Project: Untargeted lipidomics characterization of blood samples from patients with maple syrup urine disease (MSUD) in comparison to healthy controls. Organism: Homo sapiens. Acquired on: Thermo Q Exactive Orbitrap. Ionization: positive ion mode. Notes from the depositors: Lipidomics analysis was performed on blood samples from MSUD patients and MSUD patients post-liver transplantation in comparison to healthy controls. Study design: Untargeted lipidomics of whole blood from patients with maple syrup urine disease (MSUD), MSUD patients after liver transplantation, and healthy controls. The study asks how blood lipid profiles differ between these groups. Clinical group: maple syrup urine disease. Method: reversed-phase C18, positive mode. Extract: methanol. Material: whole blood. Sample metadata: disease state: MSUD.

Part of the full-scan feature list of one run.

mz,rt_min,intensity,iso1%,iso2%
166.0863,0.23,9.1e5,-,-
428.9360,0.23,7.6e5,-,-
158.9221,0.23,4.6e5,-,-
205.0972,0.23,3.6e5,-,-
261.9278,0.23,2.9e5,-,-
246.9171,0.23,2.8e5,-,-
223.9722,0.23,2.6e5,-,-
164.9301,0.23,2.5e5,-,-
192.9987,0.23,2.4e5,-,-
430.9332,0.23,2.4e5,-,-
156.0422,0.25,4.7e6,-,-
196.8778,0.25,3.0e6,-,-
276.9017,0.25,2.1e6,-,-
200.0684,0.25,1.9e6,-,-
152.0222,0.25,1.7e6,-,-
192.0397,0.25,1.2e6,-,-
180.9039,0.25,1.1e6,-,-
222.9882,0.25,1.1e6,-,-
278.8991,0.25,1.0e6,-,-
212.9575,0.25,9.6e5,-,-
260.9280,0.25,9.2e5,-,-
174.8959,0.25,8.9e5,-,-
207.9886,0.25,4.6e5,-,-
198.8759,0.25,4.4e5,-,-
192.0146,0.25,4.4e5,-,-
448.8114,0.25,4.3e5,-,-
178.0241,0.25,4.3e5,-,-
262.9252,0.25,4.1e5,-,-
358.9045,0.25,4.1e5,-,-
450.8084,0.25,3.6e5,-,-
150.9769,0.25,3.3e5,-,-
164.9351,0.25,3.3e5,-,-
286.8025,0.25,2.7e5,-,-
216.0146,0.25,2.6e5,-,-
292.8754,0.27,4.8e6,5,49
212.8517,0.27,2.9e6,-,-
308.8493,0.27,1.8e6,-,-
208.0136,0.27,1.6e6,-,-
472.8554,0.27,1.5e6,-,-
268.9982,0.27,1.2e6,-,-
554.8584,0.27,1.1e6,-,-
310.8469,0.27,1.1e6,-,-
366.9751,0.27,1.1e6,-,-
186.9952,0.27,1.1e6,-,-
474.8531,0.27,9.2e5,-,-
456.8813,0.27,8.6e5,-,-
166.9507,0.27,7.7e5,-,-
390.8522,0.27,6.3e5,-,-
374.8784,0.27,6.1e5,-,-
556.8563,0.27,5.8e5,-,-
193.9980,0.27,5.8e5,-,-
448.9780,0.27,5.7e5,-,-
241.9979,0.27,5.7e5,-,-
195.0876,0.27,5.7e5,-,-
387.9933,0.27,5.6e5,-,-
538.8846,0.27,5.0e5,-,-
256.9822,0.27,4.5e5,-,-
654.8351,0.27,4.2e5,-,-
392.8497,0.27,4.0e5,-,-
210.8726,0.27,3.5e5,-,-
346.9305,0.27,3.4e5,-,-
165.9667,0.27,3.3e5,-,-
191.9823,0.27,2.9e5,-,-
242.9617,0.27,2.6e5,-,-
231.9884,0.27,2.6e5,-,-
331.9307,0.27,2.6e5,-,-
564.7593,0.27,2.5e5,-,-
278.8807,0.27,2.4e5,-,-
312.8445,0.27,2.4e5,-,-
136.9399,0.29,3.1e7,2,16
316.9198,0.29,2.8e7,7,22
218.9430,0.29,2.0e7,4,14
234.9168,0.29,1.9e7,5,23
300.9458,0.29,1.7e7,7,14
332.8936,0.29,1.6e7,6,29
414.8966,0.29,1.0e7,8,28
398.9228,0.29,1.0e7,8,19
496.8996,0.29,7.6e6,11,28
176.8751,0.29,5.8e6,-,-
284.9720,0.29,5.8e6,6,8
480.9258,0.29,5.5e6,10,20
594.8763,0.29,4.7e6,14,37
382.9489,0.29,4.5e6,10,14
202.9691,0.29,4.3e6,4,7
578.9025,0.29,3.7e6,14,28
160.9012,0.29,2.7e6,-,-
430.8706,0.29,2.4e6,8,38
676.8790,0.29,2.2e6,14,33
464.9519,0.29,2.1e6,11,-
562.9287,0.29,1.8e6,14,20
274.9092,0.29,1.5e6,-,-
488.8293,0.29,1.4e6,-,-
178.8732,0.29,1.3e6,-,-
570.8321,0.29,1.3e6,-,-
660.9052,0.29,1.2e6,16,33
790.8294,0.29,1.2e6,16,53
340.8810,0.29,1.0e6,-,-
586.8059,0.29,9.9e5,-,-
490.8268,0.29,9.4e5,-,-
258.9355,0.29,8.0e5,-,-
